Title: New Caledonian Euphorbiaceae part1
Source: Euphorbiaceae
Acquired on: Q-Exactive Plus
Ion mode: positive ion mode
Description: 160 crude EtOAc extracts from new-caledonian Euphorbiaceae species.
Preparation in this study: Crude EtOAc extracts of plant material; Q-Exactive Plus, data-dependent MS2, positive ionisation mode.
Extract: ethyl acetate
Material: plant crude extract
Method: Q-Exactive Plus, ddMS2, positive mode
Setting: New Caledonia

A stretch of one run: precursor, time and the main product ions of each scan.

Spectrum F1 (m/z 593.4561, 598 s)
   peak_mz  Intensity
    81.071          1
    93.070          1
   310.311          2
   327.158          4
   447.218          2
   459.220          2
   460.224          9
   461.231          7
   462.237          2
   487.249          1
   492.250          2
   505.218          3
   519.233          1
   520.243          1
   533.255         42
   534.260         16
   535.261          2
   547.270          1
   550.438          1
   561.246          1
   564.234          1
   565.290          1
   593.455        100

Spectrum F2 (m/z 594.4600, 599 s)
   peak_mz  Intensity
    79.055          1
    81.070          1
    95.086          1
   107.085          1
   122.048          1
   280.124          1
   310.311          3
   311.294          1
   327.158          5
   328.162          1
   461.230          1
   462.235          1
   506.232          1
   534.257         19
   535.259          3
   549.523          1
   550.437          1
   594.458        100

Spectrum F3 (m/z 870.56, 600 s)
   peak_mz  Intensity
   459.218         15
   460.224          6
   461.233          3
   491.245          2
   492.253          4
   505.220          3
   519.239          8
   520.246          3
   531.240          5
   532.246          4
   533.255         99
   534.258          2
   560.241          2
   561.249          1
   564.231          1
   565.284          2
   575.266          1
   577.245          3
   591.259          3
   592.268         36
   593.276        100

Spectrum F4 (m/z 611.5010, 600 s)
   peak_mz  Intensity
    69.070          1
    71.086          1
    81.070          4
    83.086          1
    85.065          1
    95.086          2
    97.102          1
   107.086          1
   109.102          2
   111.044          2
   123.117          1
   165.091         18
   166.095          8
   181.122          4
   182.125          1
   204.111          1
   235.132          2
   283.264          2
   311.295          7
   312.299          2
   333.204        100
   334.208         11

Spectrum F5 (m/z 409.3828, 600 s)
   peak_mz  Intensity
    67.055          7
    69.070         23
    81.070         55
    83.086         11
    93.070         11
    95.086        100
    97.101         11
   105.070         10
   107.086         28
   109.101         65
   111.117         22
   119.086         14
   121.101         38
   123.117         39
   133.101         18
   135.117         29
   137.132         57
   138.136          7
   147.117         19
   149.132         38
   161.132         21
   163.148         19
   175.148         12
   177.164         18
   189.164         12
   191.179         18
   203.179         14
   205.195          8
   217.194         12
   231.211         17
   245.226          7
   257.227         10
   259.241         11
   271.242         18
   285.257          6
   409.380         13

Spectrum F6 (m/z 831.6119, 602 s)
   peak_mz  Intensity
    67.055          1
    69.071          1
    71.086          1
    81.070          3
    83.086          1
    95.086          1
   101.071          1
   107.086          2
   109.102          1
   119.085          1
   121.102          1
   134.034          4
   145.102          1
   147.042         61
   148.046          1
   204.112          1
   246.159          1
   259.168          5
   270.124          3
   278.149          1
   285.111          1
   286.118          1
   288.348          1
   311.295          5
   317.173          8
   318.180         65
   319.184          8
   452.363          5
   479.919          1
   536.422          5
   537.430          3
   565.315          5
   578.514          1
   747.550          1
   769.256          1
   831.611        100

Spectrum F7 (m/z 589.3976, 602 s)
   peak_mz  Intensity
    57.070          3
    64.053          5
   118.973          2
   166.123          2
   191.117          1
   220.170          1
   231.098          7
   233.074          6
   245.153          4
   247.181          4
   250.101         11
   289.137         19
   290.140          2
   306.163         20
   307.166          2
   309.083          5
   365.147          6
   366.147          1
   418.290          1
   421.209         30
   422.210          5
   477.271         46
   478.274          9
   533.334         32
   534.337          6
   589.396        100

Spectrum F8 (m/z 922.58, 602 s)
   peak_mz  Intensity
   459.215         19
   460.221         12
   473.233         40
   474.237         18
   485.233         27
   486.242         13
   503.244         21
   504.250         14
   513.230         20
   514.234         20
   515.244         42
   516.248         20
   531.239         38
   532.242         25
   533.254         29
   534.260         12
   549.248          6
   559.234         32
   560.237         21
   591.258         14
   592.261         10
   809.532         12
   810.539         14
   825.530         54
   826.534         56
   827.537         13
   843.541         82
   844.543        100
   845.548         21
   853.525         35
   854.529         37
   855.528          8
   872.519          7
   886.550          9
   903.562          6
   904.570         10

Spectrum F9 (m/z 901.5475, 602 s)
   peak_mz  Intensity
    69.070          3
    71.086          1
    81.070          2
    83.086          1
    93.070          2
    95.086          1
   489.192          8
   490.196          4
   491.206          5
   519.239          4
   522.225          2
   549.213          4
   550.219          2
   562.223          4
   563.229        100
   564.232         24
   579.263          7
   580.263          2
   591.226          2
   595.254          2
   605.242          2
   622.242         15
   623.249         43
   624.254         11

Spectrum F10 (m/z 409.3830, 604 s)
   peak_mz  Intensity
    57.071          7
    67.055          6
    69.070         22
    81.070         50
    83.086         10
    93.070         12
    95.086        100
    97.101          7
   105.070          4
   107.086         24
   109.101         66
   111.117         17
   119.086         10
   121.101         34
   123.117         39
   133.101         19
   135.117         33
   137.132         61
   147.117         18
   149.132         34
   151.148          7
   161.132         16
   163.148         23
   175.148         13
   177.163         16
   189.164         11
   191.179         14
   203.179         16
   205.195         11
   217.195         12
   231.210         16
   245.226          9
   257.226          8
   259.242          9
   271.242         16
   409.382         11

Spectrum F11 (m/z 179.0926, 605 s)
   peak_mz  Intensity
    56.014         19
    56.050          2
    68.050          5
    69.045          1
    81.070          1
    83.061          1
    93.070          1
    95.061         23
    95.086          1
    96.056          2
    96.064          1
    97.040         13
    97.076          4
   105.070          1
   107.060          1
   110.072          9
   111.092          4
   112.087          2
   120.055          5
   121.076          2
   121.101          1
   122.071          2
   124.086          1
   136.087          8
   137.082        100
   138.086          2
   138.102          5
   139.098          2
   149.120          2
   161.082          5
   161.133          2
   162.102          5
   163.097          1
   179.093         17

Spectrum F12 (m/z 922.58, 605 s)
   peak_mz  Intensity
   459.215         20
   460.222         16
   473.233         43
   474.239         22
   485.233         33
   486.232         18
   503.245         68
   504.249         41
   513.230         23
   514.235         19
   515.243         66
   516.248         36
   517.222         14
   531.239         77
   532.244         41
   533.254         33
   534.257         15
   549.250         18
   559.234         57
   560.237         30
   575.267         15
   591.259         30
   592.265         22
   609.272         16
   809.535         14
   810.535         14
   825.532         67
   826.535         76
   827.539         16
   843.540         90
   844.545        100
   845.548         23
   853.526         43
   854.527         52
   903.560         16
   904.565         22

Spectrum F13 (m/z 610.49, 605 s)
   peak_mz  Intensity
    55.055          1
    57.070          4
    69.070          3
    71.086          3
    81.070          3
    83.086          2
    85.101          1
    93.070          1
    95.086          4
    97.101          2
   107.086          2
   109.101          2
   111.044         14
   112.048          1
   125.060          3
   135.117          3
   137.096          2
   145.101          3
   149.096          2
   163.112          6
   165.091        100
   166.094         10
   175.075          2
   177.091          3
   181.122         12
   182.126          2
   189.091          1
   191.106          1
   203.107          6
   205.122          3
   217.122         10
   311.295          4

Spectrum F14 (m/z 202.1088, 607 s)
   peak_mz  Intensity
    68.050          2
    79.030          4
    93.045          5
    95.061          2
    95.086          1
    96.045          2
   107.060          1
   114.956          1
   119.061          3
   120.056         15
   121.064          3
   134.071          4
   145.102          2
   159.117          1
   161.082        100
   162.087          7
   175.098          3
   179.093          7
   202.110         12

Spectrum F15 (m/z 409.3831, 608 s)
   peak_mz  Intensity
    55.055          5
    67.055          6
    69.070         21
    81.070         51
    83.086         15
    93.070          8
    95.086        100
    97.101         13
   107.086         20
   109.101         82
   111.117          9
   119.086          5
   121.101         31
   123.117         48
   133.101         14
   135.117         29
   137.132         48
   138.136          4
   147.117         18
   149.132         24
   161.132          8
   163.148         18
   175.148         13
   177.163         15
   189.163          6
   191.179          7
   201.163          5
   203.179         17
   205.195         21
   217.195         15
   229.195          5
   231.212         17
   243.210          4
   245.227          5
   257.226          6
   409.385          6

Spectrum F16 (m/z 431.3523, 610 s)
   peak_mz  Intensity
    55.055          4
    57.071         32
    67.055          3
    69.070         14
    71.086         24
    81.070          8
    83.086         12
    85.102         14
    95.086         11
    97.101          8
   109.101          8
   137.060          4
   151.075         29
   161.096          3
   164.083          8
   165.054         14
   165.091         41
   166.062         10
   166.094          5
   167.070        100
   168.073          3
   175.076          4
   177.091          8
   179.070         11
   179.106          4
   181.086          3
   189.091          8
   191.107          4
   193.086         12
   203.106          8
   207.102         18
   221.118          4
   311.294         16
   312.297          3
   404.201          3
   431.351          8

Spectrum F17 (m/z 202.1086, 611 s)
   peak_mz  Intensity
    67.030          1
    68.050          3
    79.030          3
    93.045          5
    95.061          2
    95.086          1
   119.061          3
   120.056         15
   121.063          3
   134.071          3
   145.101          4
   147.117          2
   159.117          3
   161.082        100
   162.087          6
   175.098          2
   179.092          6
   202.109         12

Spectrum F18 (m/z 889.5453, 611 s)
   peak_mz  Intensity
    67.055          1
    69.070          5
    71.086          2
    79.055          1
    81.070          2
    83.086          2
    93.070          1
    95.086          1
    97.101          2
   109.102          1
   110.049          1
   119.085          1
   121.101          1
   133.102          1
   135.117          1
   351.007          1
   477.187          8
   478.196          6
   479.208          2
   504.246          1
   507.235          1
   532.236          4
   534.247          1
   538.219          1
   549.251          2
   550.247          5
   551.227        100
   552.231         22
   567.262          1
   579.225          1
   592.261          1
   593.265          1
   609.269          1
   610.240         18
   611.249         70
   612.251         17

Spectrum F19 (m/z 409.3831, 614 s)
   peak_mz  Intensity
    57.070          6
    67.055          8
    69.070         20
    81.070         53
    83.086         12
    93.070          9
    95.086        100
    97.101          6
   107.086         20
   109.101         54
   111.117         15
   119.086         10
   121.101         35
   123.117         34
   133.101         14
   135.117         25
   137.132         70
   147.116         16
   149.132         33
   151.148          6
   161.132         13
   163.148         13
   175.148         12
   177.164         12
   189.163          8
   191.179          7
   203.179         11
   217.195          8
   229.194          6
   231.210         27
   243.211          6
   257.226         11
   259.242         11
   271.242         18
   285.257          8
   409.382         11

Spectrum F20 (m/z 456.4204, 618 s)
   peak_mz  Intensity
    55.055          1
    57.071          5
    60.045         20
    67.055          2
    69.070          3
    70.066          5
    71.086          4
    79.055          1
    81.070         30
    82.074          2
    83.086          4
    85.102          4
    93.070          7
    95.086          8
    97.101          4
   105.070          3
   107.086          5
   109.102          5
   111.117          3
   119.086          3
   121.101          5
   123.117          3
   133.101          3
   135.117          4
   147.117          4
   149.133          3
   159.117          2
   161.132          4
   163.148          1
   175.148          2
   201.164          1
   215.180          2
   397.382          3
   398.386          3
   438.409          2
   456.420        100

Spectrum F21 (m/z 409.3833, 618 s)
   peak_mz  Intensity
    57.071          8
    67.055          7
    69.070         22
    81.070         51
    83.086         11
    93.070          9
    95.086        100
    97.102          7
   107.086         23
   109.101         58
   111.117         14
   119.086         11
   121.101         32
   123.117         35
   133.101         13
   135.117         26
   137.132         63
   138.135          6
   147.117         14
   149.132         32
   161.132         14
   163.148         15
   175.148         12
   177.163         13
   189.163          7
   191.179          7
   203.179          9
   217.195          9
   229.195          6
   231.210         25
   245.226          6
   257.226         10
   259.242          9
   271.241         19
   285.257          6
   409.382         11

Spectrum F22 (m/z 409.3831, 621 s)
   peak_mz  Intensity
    57.070          8
    69.070         24
    81.070         66
    83.086         14
    93.070         14
    95.086        100
    97.101          8
   105.070         10
   107.086         27
   109.101         65
   111.117         16
   119.086         13
   121.101         37
   123.117         40
   133.101         16
   135.117         35
   137.132         59
   147.117         22
   149.132         32
   151.148          8
   159.116          8
   161.132         23
   163.148         19
   175.148         15
   177.163         16
   189.163         10
   191.179         17
   203.179         13
   217.195         12
   229.195          7
   231.210         23
   245.226          7
   257.226          8
   259.241          9
   271.242         17
   409.384         14

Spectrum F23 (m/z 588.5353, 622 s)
   peak_mz  Intensity
    55.055          2
    62.061         62
    67.055          3
    69.070          2
    81.070          4
    83.086          3
    95.086          4
    98.060          2
   100.024          2
   109.101          3
   217.170          2
   306.278         35
   307.282          3
   308.294        100
   309.298         12
   326.306          3

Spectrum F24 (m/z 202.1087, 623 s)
   peak_mz  Intensity
    68.050          3
    79.030          6
    93.045          5
    95.061          2
   119.060          3
   120.056         17
   121.064          4
   132.967          1
   134.071          5
   145.101          1
   159.117          3
   161.082        100
   162.086          5
   175.098          1
   179.093          6
   202.109         12

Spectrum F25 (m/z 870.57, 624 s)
   peak_mz  Intensity
    69.070          1
   459.218         16
   460.224          7
   461.232          3
   491.245          2
   492.252          5
   505.220          2
   517.216          1
   519.239          8
   520.243          3
   531.239          6
   532.246          5
   533.255        100
   534.259          3
   547.269          1
   560.241          2
   565.282          3
   575.265          1
   577.246          3
   591.259          3
   592.268         35
   593.276         61

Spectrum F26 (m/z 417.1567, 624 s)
   peak_mz  Intensity
    98.097         20
   150.068         10
   151.075         17
   152.079          3
   169.088          2
   182.153          9
   191.107          5
   217.120          3
   236.012          2
   250.179          2
   385.235          3
   417.158        100

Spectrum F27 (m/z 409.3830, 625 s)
   peak_mz  Intensity
    57.071         10
    67.055          9
    69.070         27
    81.070         54
    83.086         14
    93.070         14
    95.086        100
    97.102         12
   105.070          9
   107.086         31
   109.101         69
   111.117         13
   119.086         13
   121.101         46
   123.117         44
   133.101         19
   135.117         33
   137.133         62
   147.117         20
   149.133         39
   151.148         10
   159.117          8
   161.133         25
   163.148         24
   175.148         17
   177.164         16
   187.148         10
   189.164         17
   191.179         25
   203.179         19
   217.196         12
   231.211         13
   257.227         12
   259.242         12
   271.242          8
   409.384         16

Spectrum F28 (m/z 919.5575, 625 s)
   peak_mz  Intensity
    64.012         27
   311.294         11
   420.232         15
   448.260         15
   452.219         11
   460.225         17
   475.211         32
   476.209         20
   477.271         54
   490.234         13
   491.244        100
   492.250         31
   503.247         47
   504.252         27
   505.263         23
   506.268         25
   507.270         12
   515.245         16
   518.230         41
   519.283         60
   520.282         17
   521.214         16
   531.241         27
   535.264         36
   536.235         17
   545.252         11
   547.232         14
   548.237         11
   549.252         24
   563.267         70
   564.270         21
   591.258         11
   595.258         19
   607.259         15
   608.265         19
   651.284         16

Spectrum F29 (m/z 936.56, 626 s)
   peak_mz  Intensity
   329.172         10
   420.231         20
   421.234         12
   433.241         10
   447.213         14
   448.261         15
   449.265          8
   452.220         17
   453.224          8
   461.234         24
   462.237         13
   465.228         38
   466.231         17
   476.262         10
   477.272         13
   491.201         11
   492.209         15
   493.212         23
   503.244        100
   504.249         86
   505.257         22
   506.269          9
   507.278         17
   521.254         13
   534.228         32
   535.278         41
   536.280         15
   537.247         10
   538.259          9
   551.257         20
   552.260         14
   565.245         11
   579.260         52
   580.264         34
   659.356          8
   681.345         16

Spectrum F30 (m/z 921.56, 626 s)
   peak_mz  Intensity
   420.232         14
   421.233         17
   448.269         13
   460.223         15
   461.230         16
   475.209         18
   476.212         34
   477.213         14
   477.263         30
   478.275         49
   479.278         13
   490.225         13
   491.243         70
   492.248        100
   493.252         28
   503.245         26
   504.250         41
   505.258         33
   506.268         31
   507.273         26
   508.281         14
   516.249         16
   518.227         32
   519.228         22
   519.277         22
   520.285         59
   521.289         16
   532.243         22
   535.275         33
   536.265         38
   549.250         14
   550.252         18
   563.265         38
   564.268         66
   565.271         19
   652.284         20

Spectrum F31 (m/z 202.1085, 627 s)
   peak_mz  Intensity
    68.050          3
    79.029          5
    81.070          1
    93.045          5
    95.061          3
   119.061          2
   120.056         15
   121.064          4
   132.967          1
   134.071          3
   145.101          3
   147.117          2
   159.117          1
   161.082        100
   162.088          5
   175.098          1
   179.093          6
   202.109         13

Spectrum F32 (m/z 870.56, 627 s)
   peak_mz  Intensity
    69.070          2
   459.218         18
   460.225          7
   461.232          4
   487.257          1
   491.245          2
   492.252          4
   505.218          2
   517.218          1
   519.239          9
   520.244          3
   531.240          6
   532.246          5
   533.255        100
   534.259          3
   547.270          1
   560.241          3
   565.283          2
   575.265          2
   577.246          3
   591.261          3
   592.268         36
   593.276         60

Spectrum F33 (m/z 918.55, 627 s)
   peak_mz  Intensity
   420.231         16
   433.239         10
   448.270         13
   452.221         13
   460.225         12
   475.211         31
   476.218          8
   477.272         49
   485.235         11
   490.234          8
   491.245        100
   492.253          9
   503.246         64
   504.252         19
   505.262         21
   506.269         21
   507.282         11
   515.245         17
   518.231         48
   519.278         67
   521.213         15
   531.240         27
   534.268         11
   535.266         41
   545.256         11
   549.250         20
   559.233         12
   563.266         77
   573.250         10
   591.261         10
   604.269         10
   607.255          8
   633.270         10
   641.314          8
   651.282         19
   823.520          8

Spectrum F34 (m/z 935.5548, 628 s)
   peak_mz  Intensity
   420.231         16
   421.236          7
   433.241          7
   447.213         10
   448.270         14
   452.221         13
   461.234         21
   462.237          6
   465.229         33
   466.233          8
   475.203          5
   476.261         11
   477.263          7
   491.202         11
   492.207         13
   493.210         14
   501.234          7
   503.245        100
   504.250         44
   505.264          7
   506.273          6
   507.280         12
   519.240         10
   521.258         11
   534.228         27
   535.278         24
   536.277          6
   537.244          8
   538.260          6
   551.272         20
   561.249          5
   565.245         10
   579.261         43
   580.265         15
   607.258          7
   667.273          7

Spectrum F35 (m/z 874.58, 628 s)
   peak_mz  Intensity
    67.055          2
    69.070          5
    81.070          3
    83.086          1
    95.086          4
    97.102          3
   109.102          2
   165.091          2
   459.217          6
   460.222         16
   461.226         19
   462.231          9
   463.238          4
   492.247          4
   493.255          4
   494.257          3
   506.220          2
   507.230          2
   519.237          2
   520.240          6
   521.249          7
   522.250          4
   532.248          2
   533.254         41
   534.258        100
   535.262         93
   536.266         22
   561.244          3
   562.245          2
   566.284          1
   578.245          2
   592.270          7
   593.273         34
   594.278         92
   595.282         69
   596.286         15

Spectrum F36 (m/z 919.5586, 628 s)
   peak_mz  Intensity
   420.230         22
   433.240          9
   434.244         10
   448.269         15
   452.222          8
   460.223         14
   475.211         30
   476.216         11
   477.270         52
   478.275          9
   485.234         10
   491.244        100
   492.248         28
   503.244         50
   504.252         23
   505.261         21
   506.268         22
   507.277         16
   515.245         14
   518.231         40
   519.280         64
   520.282         16
   521.210         13
   531.239         22
   534.267         10
   535.278         39
   536.237          8
   545.255         11
   549.249         17
   559.234          9
   563.265         73
   564.269         20
   591.258          9
   604.268          9
   633.271          9
   651.281         17

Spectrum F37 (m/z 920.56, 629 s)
   peak_mz  Intensity
   420.231         20
   421.237         10
   448.270         12
   452.221         11
   460.224         15
   461.235         13
   475.210         27
   476.209         22
   477.271         51
   478.275         24
   490.237         12
   491.244        100
   492.248         55
   493.252         10
   503.246         37
   504.251         28
   505.259         26
   506.267         24
   507.275         21
   515.244         11
   516.250         11
   518.230         41
   519.285         55
   520.283         32
   521.212         12
   531.239         21
   532.242         11
   534.263         12
   535.278         40
   536.267         24
   549.250         16
   550.254         11
   563.266         61
   564.269         36
   651.281         14
   652.285         11

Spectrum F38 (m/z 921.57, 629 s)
   peak_mz  Intensity
   421.234         14
   434.243         14
   448.259         13
   453.223         13
   460.221         14
   461.230         19
   475.208         16
   476.212         34
   477.264         29
   478.274         51
   479.267         14
   491.244         68
   492.248        100
   493.251         29
   503.243         27
   504.249         45
   505.257         32
   506.266         29
   507.273         28
   508.277         17
   516.249         16
   518.227         28
   519.229         27
   519.279         25
   520.283         60
   521.288         17
   531.239         14
   532.242         22
   535.264         31
   536.265         36
   549.247         16
   550.252         19
   563.265         41
   564.269         69
   565.271         31
   652.284         15

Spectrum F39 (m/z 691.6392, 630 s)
   peak_mz  Intensity
    55.055          4
    57.070          2
    67.055         25
    69.070          6
    81.070         14
    83.086          2
    93.070          7
    95.086         16
    97.101          2
   105.070          8
   107.086         12
   109.101        100
   110.105          4
   119.086         10
   121.101          9
   123.117          4
   133.101          9
   135.117         11
   137.132          2
   145.101          4
   147.117          9
   149.132          2
   159.117          4
   161.132         10
   163.147          2
   173.132          3
   175.148          2
   187.148          2
   189.164          8
   191.179         16
   192.184          1
   201.163          2
   203.179          6
   215.180          2
   217.195          7
   614.008          1

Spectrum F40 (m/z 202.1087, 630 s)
   peak_mz  Intensity
    68.050          2
    79.030          5
    93.045          4
    95.061          1
    95.086          1
   102.092          1
   108.056          1
   114.956          1
   119.061          3
   120.056         16
   121.064          4
   134.071          3
   145.101          3
   147.117          1
   159.117          3
   161.082        100
   162.086          4
   175.098          2
   179.093          6
   202.109         12
